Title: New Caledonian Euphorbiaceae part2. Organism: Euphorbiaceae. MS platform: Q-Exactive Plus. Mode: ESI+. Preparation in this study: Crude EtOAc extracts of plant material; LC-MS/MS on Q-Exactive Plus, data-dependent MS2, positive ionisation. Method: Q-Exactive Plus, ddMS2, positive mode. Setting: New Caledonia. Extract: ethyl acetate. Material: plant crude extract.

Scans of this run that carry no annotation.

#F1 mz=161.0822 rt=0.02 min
strong | 68.050	93.045	120.056	161.082
medium | 54.034	69.045	79.029	92.050	95.061	96.045	105.070	119.060	121.063	134.071
weak | 67.030	68.053	77.943

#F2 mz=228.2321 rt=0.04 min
strong | 228.232
medium | 59.951	65.004	88.077	128.027	131.059	161.806

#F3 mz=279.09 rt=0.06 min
strong | 149.023	279.093
weak | 57.071	71.086	96.007

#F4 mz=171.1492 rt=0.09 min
strong | 72.045	89.071	171.149
medium | 83.086

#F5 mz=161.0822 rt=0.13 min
strong | 68.050	93.045	120.056	161.082
medium | 54.035	69.045	79.029	95.061	96.045	119.061	119.085	121.064	134.071

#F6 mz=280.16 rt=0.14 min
strong | 149.023
medium | 57.071	150.026
weak | 139.919

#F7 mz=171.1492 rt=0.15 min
strong | 72.045	89.071	171.149
medium | 83.086
weak | 62.086

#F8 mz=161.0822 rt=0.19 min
strong | 93.045	120.056	121.064	161.082
medium | 54.034	68.050	79.029	95.061	96.045	105.070	119.085	134.072

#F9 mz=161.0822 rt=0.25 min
strong | 68.050	93.045	120.056	121.064	161.083
medium | 67.030	79.030	92.050	95.055	95.061	96.045	105.070	111.056	119.061	119.086	134.071	156.042

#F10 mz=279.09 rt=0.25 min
strong | 149.023
medium | 71.086	279.093
weak | 63.042	101.863	260.140	264.802

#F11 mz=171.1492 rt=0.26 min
strong | 72.045	89.071	171.149
medium | 83.086

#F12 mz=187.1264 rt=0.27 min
strong | 88.022
medium | 83.086	187.126
weak | 71.927	91.001

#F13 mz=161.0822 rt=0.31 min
strong | 68.050	93.045	120.056	161.082
medium | 54.035	69.045	79.030	94.040	95.061	96.045	105.070	111.056	119.060	121.064	133.101	134.071
weak | 67.030	107.061

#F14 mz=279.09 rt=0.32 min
strong | 149.023
medium | 219.057	279.092
weak | 57.071	105.096	155.093	203.835	210.126

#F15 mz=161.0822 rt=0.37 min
strong | 68.050	93.045	120.056	161.082
medium | 54.035	79.029	91.013	92.050	95.061	96.045	105.070	119.061	121.064	133.064	134.071

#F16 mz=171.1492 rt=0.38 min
strong | 72.045	89.071	171.149
medium | 83.086	158.861

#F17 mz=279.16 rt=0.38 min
strong | 149.023
medium | 65.834	71.086
weak | 51.330	56.782	60.743	65.554	73.742	108.656	144.552	154.359	155.551	192.275

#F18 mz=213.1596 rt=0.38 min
strong | 88.076
medium | 114.055	179.094	213.160

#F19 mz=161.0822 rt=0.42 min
strong | 68.050	93.045	96.045	120.056	161.082
medium | 54.034	57.046	66.881	79.030	92.050	95.061	99.875	111.055	119.061	119.086	121.063	134.071
weak | 120.847

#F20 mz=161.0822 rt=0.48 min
strong | 68.050	93.045	120.056	161.082
medium | 54.035	67.030	69.045	79.030	92.050	95.061	96.045	105.070	107.061	111.055	119.061	121.064	134.071
weak | 94.053

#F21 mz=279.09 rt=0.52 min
strong | 149.023
medium | 57.070	279.093
weak | 79.916	156.853	168.101	219.057	268.785

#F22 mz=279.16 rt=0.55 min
strong | 149.023
weak | 57.070	219.057	251.983

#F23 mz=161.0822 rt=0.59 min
strong | 68.050	93.045	120.056	121.064	161.082
medium | 54.035	69.045	79.029	95.061	96.045	105.070	108.056	111.055	119.061	119.086	134.071
weak | 81.083	91.055

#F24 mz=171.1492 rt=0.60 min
strong | 72.045	89.071	171.149
medium | 55.055	83.086

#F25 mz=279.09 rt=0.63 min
strong | 149.023	279.093
weak | 71.086	105.930	209.050	219.058	267.000

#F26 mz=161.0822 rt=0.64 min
strong | 68.050	93.045	120.056	121.064	161.082
medium | 54.034	67.030	79.030	92.050	95.061	96.045	111.056	119.061	133.101	134.071
weak | 69.045	105.070	136.051

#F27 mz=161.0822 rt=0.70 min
strong | 68.050	93.045	120.056	161.082
medium | 54.035	69.045	79.030	95.061	96.045	111.056	119.061	121.064	134.072
weak | 78.035	105.070

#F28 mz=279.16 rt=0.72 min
strong | 149.023
medium | 219.057
weak | 150.026

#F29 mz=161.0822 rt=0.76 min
strong | 68.050	93.045	120.056	161.082
medium | 54.035	67.030	69.045	79.030	95.061	96.045	105.070	119.061	119.086	121.064	134.071
weak | 94.053	136.051

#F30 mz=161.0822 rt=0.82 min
strong | 93.045	120.056	121.064	161.082
medium | 54.035	67.030	68.050	79.030	92.050	95.061	96.045	107.061	119.061	134.071	135.066
weak | 69.045	108.056	111.056

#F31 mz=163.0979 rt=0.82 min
strong | 54.035	81.045	122.071	163.098
medium | 95.061	113.964	121.064	121.076	123.080	136.087
weak | 56.050	68.050	80.037	82.053	97.076	120.056	140.082	146.071

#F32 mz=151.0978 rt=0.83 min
strong | 110.072	111.079	151.098
medium | 67.030	68.033	68.050	69.045	83.061	84.056	109.076	124.087	134.071
weak | 63.928	82.066	95.061	97.076	123.092	135.092

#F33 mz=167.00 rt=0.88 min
strong | 61.011	79.022	134.920	142.967	157.011
medium | 62.991	71.930	72.938	78.014	90.948	115.964	115.984	116.909	139.000	141.016	143.967	150.951	152.930

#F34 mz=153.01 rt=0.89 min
strong | 79.022	101.014	109.011	123.008
medium | 61.011	63.007	70.942	71.930	72.938	90.948	111.969	114.003	118.016	122.942	130.966	141.016	148.977	150.951

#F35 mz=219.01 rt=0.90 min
strong | 61.011	134.956	150.951	157.011	159.007	192.962
medium | 62.019	63.007	133.959	152.966	158.014	168.961	174.951	178.946	196.956	200.999	219.010
weak | 139.000

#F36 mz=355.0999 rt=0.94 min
strong | 192.039	355.100
medium | 62.019	79.022	193.047	324.082
weak | 73.047	73.097	85.872	93.981	96.054	104.981	115.979	145.156

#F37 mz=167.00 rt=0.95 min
strong | 79.022	134.920	142.967	157.011
medium | 61.011	62.991	64.013	71.930	72.938	78.014	89.940	90.948	116.910	139.000	141.016	143.967	150.951	152.930

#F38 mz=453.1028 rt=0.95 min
strong | 147.044
medium | 55.019	69.034	81.034	85.029	97.029	107.049	121.065	141.018	148.048	173.008	189.055	233.044	275.055
weak | 99.044	121.029	201.039	257.044

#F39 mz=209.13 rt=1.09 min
strong | 81.070	185.928	203.938	209.126
medium | 79.022	134.920	145.068	167.954	184.969	185.964	186.928
weak | 55.055	79.055	121.064	149.060	152.931	167.917	168.916

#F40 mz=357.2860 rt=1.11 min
strong | 114.092	227.175	244.202	340.258	357.286
medium | 96.081	131.118	209.165	226.192	228.179	245.205	322.249	339.275
weak | 61.011	113.108	115.095	210.149	341.262

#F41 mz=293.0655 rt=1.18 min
strong | 85.029	159.044	187.039	193.050	195.029	205.049	215.034	219.065	221.044	247.060	263.055	275.055	293.065
medium | 191.034	191.070	216.042	217.050	233.044

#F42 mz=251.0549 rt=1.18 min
strong | 177.055	205.049	219.029	233.044
medium | 119.049	147.044	173.023	175.039	190.026	191.034	206.053	234.048
weak | 145.029	149.060	162.031	192.041	218.022	233.125

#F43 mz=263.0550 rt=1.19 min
strong | 175.039	195.029	245.044
medium | 79.022	147.044	161.060	179.070	189.054	192.041	193.049	202.026	207.065	217.049	220.036	227.034	230.021	235.060	263.055

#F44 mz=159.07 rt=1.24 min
strong | 55.935	106.992	125.003	128.951	135.945
medium | 57.034	72.938	78.998	88.969	90.948	97.008	107.951	113.964	114.972	117.935	125.961	146.961	153.956

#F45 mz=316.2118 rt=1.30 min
strong | 216.123
medium | 84.081	85.065	102.092	114.092	115.039	123.117	159.065	176.092	217.126	316.211
weak | 57.071	83.086	99.044	128.107	144.065	163.922	183.088

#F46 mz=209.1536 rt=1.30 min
strong | 55.055	83.050	83.086	107.086	109.101	121.101	151.112	167.143	185.928	203.938
medium | 81.070	95.050	109.065	123.117	125.096	149.133	186.926	209.153

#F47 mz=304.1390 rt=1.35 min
strong | 85.029	97.029	142.086	184.097
medium | 60.045	69.034	69.070	71.086	81.034	103.039	109.028	114.092	127.039	208.097	250.107
weak | 62.019	138.091	208.883

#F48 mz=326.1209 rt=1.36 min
strong | 89.060	326.121
medium | 56.925	98.048	133.087

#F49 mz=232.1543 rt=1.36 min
strong | 114.092
medium | 55.055	96.081	101.060	132.102	214.144
weak | 69.070	83.049	115.076	115.095	215.147

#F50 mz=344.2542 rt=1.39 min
strong | 114.091	227.175
medium | 89.060	96.081	131.118	228.159	244.201	326.243	327.226
weak | 55.055	69.070	101.060	113.107	115.094	133.086	195.149	214.143	228.179

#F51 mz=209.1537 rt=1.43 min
strong | 55.055	83.050	95.050	107.086	121.101	167.143	203.938
medium | 64.068	83.086	93.070	99.044	109.101	125.096	151.112	153.091	163.148	185.928	209.154

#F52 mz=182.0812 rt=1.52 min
strong | 108.081	125.060	126.055	136.076	154.086	164.070	182.081
medium | 67.055	79.055	81.070	84.960	97.065	109.065	113.964	126.091	155.974	159.007	177.956

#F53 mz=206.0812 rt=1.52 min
strong | 178.086	206.081
medium | 67.055	95.050	108.081	110.060	150.091	179.090
weak | 81.070	84.045	96.045	107.086	122.097	151.094

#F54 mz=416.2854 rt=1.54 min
strong | 89.060
medium | 133.086
weak | 52.038	82.059	87.045	102.939	177.112	239.062	387.878	404.914

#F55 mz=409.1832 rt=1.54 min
strong | 409.183
medium | 124.039
weak | 106.029	289.777	333.413	380.196	403.389

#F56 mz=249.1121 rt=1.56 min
strong | 131.086	159.080	187.075	189.091	204.078	249.112
medium | 64.020	129.070	157.065	161.096	170.072	170.915	171.080	173.059	188.924	199.075	216.078	231.101

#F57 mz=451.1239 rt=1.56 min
strong | 181.012	211.023	235.024	277.034	301.072
medium | 169.013	195.029	199.024	219.029	221.045	231.029	247.023	265.033
weak | 165.018	249.038	251.195	259.024	313.071

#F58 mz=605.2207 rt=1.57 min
strong | 427.137	443.167	605.221
medium | 411.141	428.144	442.159	444.169
weak | 128.920	185.042	325.260	409.126

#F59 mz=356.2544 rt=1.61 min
strong | 114.092
medium | 85.065	96.081	113.060	131.118	208.133	227.175	244.202
weak | 69.070	113.107	115.076	115.095	166.122	190.122	207.150	225.160	226.192	228.160

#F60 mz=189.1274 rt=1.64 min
strong | 171.117	189.127
medium | 69.034	105.070	119.086	131.086	133.101	145.101	147.080	147.117	156.093	159.117	161.096	161.132	174.104
weak | 143.085	160.088	172.120

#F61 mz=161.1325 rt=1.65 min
strong | 119.086	161.133
medium | 55.055	105.070	120.089	133.101
weak | 69.071	91.055	107.086	121.101	134.105	146.110	159.117

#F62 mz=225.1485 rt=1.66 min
strong | 95.086	123.081
medium | 67.055	85.065	93.070	99.045	107.086	109.065	119.086	121.102	123.117	135.117	137.012	141.091	149.096	161.132	165.007	189.128

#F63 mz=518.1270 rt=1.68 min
strong | 191.954
medium | 149.096	150.951	178.946	185.963	192.959	204.962	209.964	215.972	217.969	262.064	263.037	281.047	314.081	320.070	333.078
weak | 189.127	293.985

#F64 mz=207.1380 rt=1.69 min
strong | 95.086	123.080	149.096
medium | 67.055	85.065	93.070	105.070	107.086	119.086	121.101	123.117	133.101	147.117	161.132	165.127	184.969	189.127	207.138

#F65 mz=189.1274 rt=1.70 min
strong | 156.093	171.117	189.127
medium | 69.034	105.070	119.086	133.101	144.947	145.101	147.080	147.117	159.117	161.132	174.104
weak | 131.085	143.085	161.096	172.120

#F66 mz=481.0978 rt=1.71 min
strong | 153.018
medium | 64.067	69.034	175.039	191.034	193.048	195.029	197.044	205.049	219.064	221.044	223.059	233.044	235.060	245.044	247.061	251.054	263.054

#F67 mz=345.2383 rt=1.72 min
strong | 114.091	228.159
medium | 96.081	115.095	132.102	227.175	245.186	327.227
weak | 55.055	69.070	101.060	113.108	115.075	137.060	195.149	214.143	229.162	328.230

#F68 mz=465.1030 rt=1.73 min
strong | 147.044	157.013	243.013
medium | 69.034	111.008	129.018	153.018	165.018	183.029	195.029	197.008	225.003	229.013	261.003
weak | 97.029	121.065	139.003	257.042

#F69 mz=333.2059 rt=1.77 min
strong | 135.080	187.112	199.111	205.122	215.127	225.128	231.138
medium | 83.086	159.080	163.075	206.125	213.127	229.159	232.141	237.126	243.138	279.173	297.184

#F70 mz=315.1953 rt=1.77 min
strong | 135.080	176.989	187.112	199.111	213.127	225.126	297.184
medium | 121.101	153.018	158.996	159.080	161.096	163.075	197.096	227.106	229.122	279.174	315.195

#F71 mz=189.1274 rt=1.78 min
strong | 156.093	171.117	189.127
medium | 79.022	105.070	119.086	131.085	133.101	143.085	144.947	145.101	147.080	147.117	159.117	161.095	161.133	172.120	174.104

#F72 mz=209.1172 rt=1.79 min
strong | 93.070	107.086	121.065	121.101	131.086	145.101	149.096	149.132	163.112	191.107	203.938	209.117
medium | 69.070	71.050	79.055	83.050	151.112	185.928

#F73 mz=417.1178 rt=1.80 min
strong | 165.018	219.029	231.029	261.039
medium | 147.044	177.018	183.029	191.034	220.032	233.044	243.029	249.039	279.049	285.075	297.076	339.086	351.086
weak | 195.029

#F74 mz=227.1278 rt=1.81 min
strong | 85.065	97.065	131.086	145.101	149.096	163.112	167.107	191.107	209.117
medium | 67.055	71.050	93.070	107.086	111.044	119.086	121.065	121.101	165.091
